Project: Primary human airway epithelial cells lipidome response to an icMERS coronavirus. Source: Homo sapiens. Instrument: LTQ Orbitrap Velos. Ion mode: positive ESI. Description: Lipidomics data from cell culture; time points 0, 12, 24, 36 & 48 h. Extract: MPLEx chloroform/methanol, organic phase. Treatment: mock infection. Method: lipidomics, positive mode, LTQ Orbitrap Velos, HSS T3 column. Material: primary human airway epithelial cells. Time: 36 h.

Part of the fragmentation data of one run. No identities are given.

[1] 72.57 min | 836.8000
563.675 100, 819.028 76, 537.624 50, 577.608 36, 551.642 33, 820.011 29, 801.989 21, 565.683 18, 777.798 16, 818.273 14

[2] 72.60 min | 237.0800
195.036 100, 116.968 40, 237.082 13, 134.978 5

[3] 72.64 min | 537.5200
520.145 100, 281.206 38, 504.162 28, 282.155 17, 225.222 15, 297.272 11, 263.264 8, 239.170 5, 141.070 5, 478.994 5

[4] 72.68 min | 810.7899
184.073 100, 537.488 35, 551.502 24, 565.508 9, 95.087 9, 291.227 9, 270.966 8, 714.175 8, 544.606 8, 264.267 8

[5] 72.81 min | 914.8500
897.917 100, 657.660 30, 563.579 29, 615.571 25, 629.612 24, 897.060 22, 656.655 20, 630.704 13, 589.622 12, 628.649 12

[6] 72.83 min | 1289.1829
1271.853 100, 1272.740 45, 680.707 31, 1206.395 27, 1118.483 22, 567.548 20, 1261.022 18, 713.795 18, 1189.524 18, 1176.001 18

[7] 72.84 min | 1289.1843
1271.358 100, 1029.146 46, 1272.511 42, 1230.136 39, 680.672 39, 1259.560 38, 543.433 31, 909.951 30, 587.707 29, 702.702 29

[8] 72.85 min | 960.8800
943.932 100, 661.685 96, 660.702 91, 604.642 43, 659.680 39, 605.624 37, 633.658 21, 632.664 21, 689.723 21, 576.596 17

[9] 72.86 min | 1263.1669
1233.984 100, 1246.481 96, 1009.942 78, 1204.090 60, 652.704 52, 1012.781 38, 651.831 35, 1232.246 35, 1206.094 35, 1234.941 32

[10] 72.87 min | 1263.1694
1245.363 100, 1233.014 82, 652.748 59, 1203.296 30, 676.724 27, 1008.898 26, 678.726 23, 1233.915 17, 1246.329 16, 1225.332 14

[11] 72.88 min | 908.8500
607.669 100, 606.693 82, 609.659 36, 608.670 34, 635.712 23, 605.702 22, 634.693 17, 891.975 15, 579.634 12, 578.652 9

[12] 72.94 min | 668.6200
370.350 100, 650.626 77, 371.392 44, 369.316 37, 651.492 32, 649.940 17, 311.256 12, 633.503 12, 610.513 11, 440.489 11

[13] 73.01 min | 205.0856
149.159 100, 163.137 43, 187.223 28, 188.202 16, 147.185 10, 170.149 8, 121.112 7, 145.170 7, 123.045 6, 159.041 6

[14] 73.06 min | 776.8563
759.850 100, 758.965 23, 370.432 6, 760.519 2, 356.343 2

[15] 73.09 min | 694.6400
356.387 100, 357.392 44, 282.321 27, 233.925 21, 302.889 18, 339.385 18, 239.903 17, 180.122 16, 102.116 16

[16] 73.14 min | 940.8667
923.977 100, 657.676 90, 683.788 59, 923.198 50, 655.677 20, 883.082 14, 589.717 14, 922.201 13, 615.639 9, 641.628 8

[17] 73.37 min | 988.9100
688.747 100, 689.697 94, 604.635 56, 971.988 47, 605.608 40, 687.741 31, 603.645 23, 970.970 15, 661.717 7, 576.632 6

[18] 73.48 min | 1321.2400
1303.565 100, 1261.449 45, 734.750 34, 995.160 30, 1293.961 29, 1230.220 24, 1304.640 19, 557.649 17, 652.563 15, 1232.150 15

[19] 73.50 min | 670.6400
370.386 100, 371.426 82, 652.712 59, 369.416 54, 653.592 48, 553.660 35, 610.676 19, 414.418 11, 612.456 10, 340.239 7

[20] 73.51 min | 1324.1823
764.797 100, 736.758 25, 1295.200 19, 737.872 11, 1307.336 8, 738.758 6, 1265.538 6, 792.786 4, 694.693 4, 1295.923 4

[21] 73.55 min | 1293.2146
1042.026 100, 1275.177 54, 1039.864 52, 1264.010 32, 1276.110 25, 706.730 23, 1233.360 21, 1081.864 21, 1109.911 20, 708.781 17

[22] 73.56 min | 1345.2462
1328.473 100, 737.759 38, 1286.298 28, 735.823 23, 732.570 23, 1330.231 20, 785.776 19, 1264.125 18, 1109.124 18, 1120.396 18

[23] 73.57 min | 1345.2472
1327.241 100, 1337.353 60, 1298.623 60, 1327.975 54, 784.729 47, 1255.075 35, 1131.242 34, 1151.386 33, 641.041 31, 1261.092 31

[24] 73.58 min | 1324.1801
695.672 100, 762.850 71, 1264.461 54, 736.763 53, 1293.931 52, 1071.950 40, 1306.479 39, 694.778 39, 1265.581 32, 1246.580 28

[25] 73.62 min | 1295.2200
1042.909 100, 1043.994 48, 708.725 46, 1277.462 30, 694.702 28, 1041.941 28, 1041.014 26, 734.697 24, 1061.927 17, 1259.494 15

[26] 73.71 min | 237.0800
195.036 100, 116.968 37, 237.083 13, 134.978 4

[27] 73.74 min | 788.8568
184.073 100, 788.858 39, 185.077 9, 186.077 4, 284.294 3, 109.101 3, 95.085 2, 123.116 2, 97.101 2, 124.999 2

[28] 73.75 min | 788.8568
771.904 100, 770.962 97, 184.039 30, 420.382 20, 552.728 16, 752.993 15, 603.656 10, 754.041 10, 730.872 7, 742.931 7

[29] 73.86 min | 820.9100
820.913 100, 802.910 3, 564.635 2, 563.633 2, 507.560 1, 543.662 1, 231.036 1, 313.223 1, 123.118 1, 284.021 1

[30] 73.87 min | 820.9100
803.953 100, 803.202 42, 549.640 22, 802.347 21, 521.602 14, 575.721 9, 547.641 9, 804.670 4, 564.586 4, 577.674 3
